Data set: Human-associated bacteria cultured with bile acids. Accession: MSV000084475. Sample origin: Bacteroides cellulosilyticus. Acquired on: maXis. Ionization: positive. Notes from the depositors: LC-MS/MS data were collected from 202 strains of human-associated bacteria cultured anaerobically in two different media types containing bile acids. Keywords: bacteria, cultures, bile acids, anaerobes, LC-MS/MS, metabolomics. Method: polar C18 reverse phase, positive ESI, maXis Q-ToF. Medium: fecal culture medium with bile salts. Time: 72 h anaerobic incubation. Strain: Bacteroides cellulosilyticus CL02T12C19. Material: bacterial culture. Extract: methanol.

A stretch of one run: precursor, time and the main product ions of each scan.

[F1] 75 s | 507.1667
86.0591 21,
86.0966 18,
127.0853 32,
149.0345 25,
171.0746 25,
229.1187 22,
265.0827 100,
300.1158 19,
318.1274 16,
323.1583 19

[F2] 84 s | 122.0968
77.0374 42,
79.0528 29,
80.0614 6,
91.0527 16,
103.0541 100,
104.0585 9,
105.0435 14,
105.0699 93,
106.0514 6,
106.0717 9

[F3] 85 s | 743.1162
105.0671 20,
122.0955 16,
201.1259 7,
223.1070 6,
243.1252 7,
332.0352 6,
540.0090 9,
622.0300 100,
622.9517 8,
623.0257 20

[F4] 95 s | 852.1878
86.0973 45,
229.1566 40,
231.1691 100,
232.1721 21,
399.0930 10,
457.0454 10,
468.9391 11,
509.1266 10,
622.0330 30,
622.1409 10

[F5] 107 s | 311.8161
84.0798 17,
86.0952 31,
129.1049 15,
152.0750 14,
156.0803 25,
171.0773 13,
180.0890 100,
213.1280 13,
270.9327 20,
305.0061 13

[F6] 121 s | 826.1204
146.0627 5,
170.0605 3,
188.0695 28,
189.0747 7,
205.0972 11,
206.1055 3,
219.1190 2,
305.0348 3,
622.0291 100,
623.0279 12

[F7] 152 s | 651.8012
86.0586 12,
86.0956 20,
171.0769 31,
244.1256 12,
256.1669 11,
260.1240 100,
336.1525 26,
414.1634 18,
433.2083 14,
577.2654 11

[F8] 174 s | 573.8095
86.0948 35,
110.0727 19,
116.0708 95,
183.1507 36,
185.1627 50,
187.1111 100,
213.1596 17,
229.1542 93,
404.7313 22,
526.8212 20

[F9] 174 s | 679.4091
86.0967 19,
116.0714 13,
129.1011 15,
134.0989 8,
136.0748 8,
213.1245 100,
214.1246 28,
358.1513 8,
524.3021 11,
585.3903 8

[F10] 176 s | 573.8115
86.0953 9,
110.0730 21,
116.0701 100,
183.1485 16,
187.1080 85,
215.1001 13,
251.1522 12,
365.1969 9,
476.2308 12,
571.2704 9

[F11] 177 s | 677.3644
86.0946 10,
116.0715 18,
213.1244 100,
214.1259 20,
215.1343 18,
217.1355 25,
219.1477 11,
263.1385 10,
308.1968 12,
360.1889 13

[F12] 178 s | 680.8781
87.0999 10,
116.0705 34,
183.1492 11,
187.1435 24,
211.1447 17,
213.1229 100,
217.1354 13,
330.1645 18,
607.3273 10,
677.7982 12
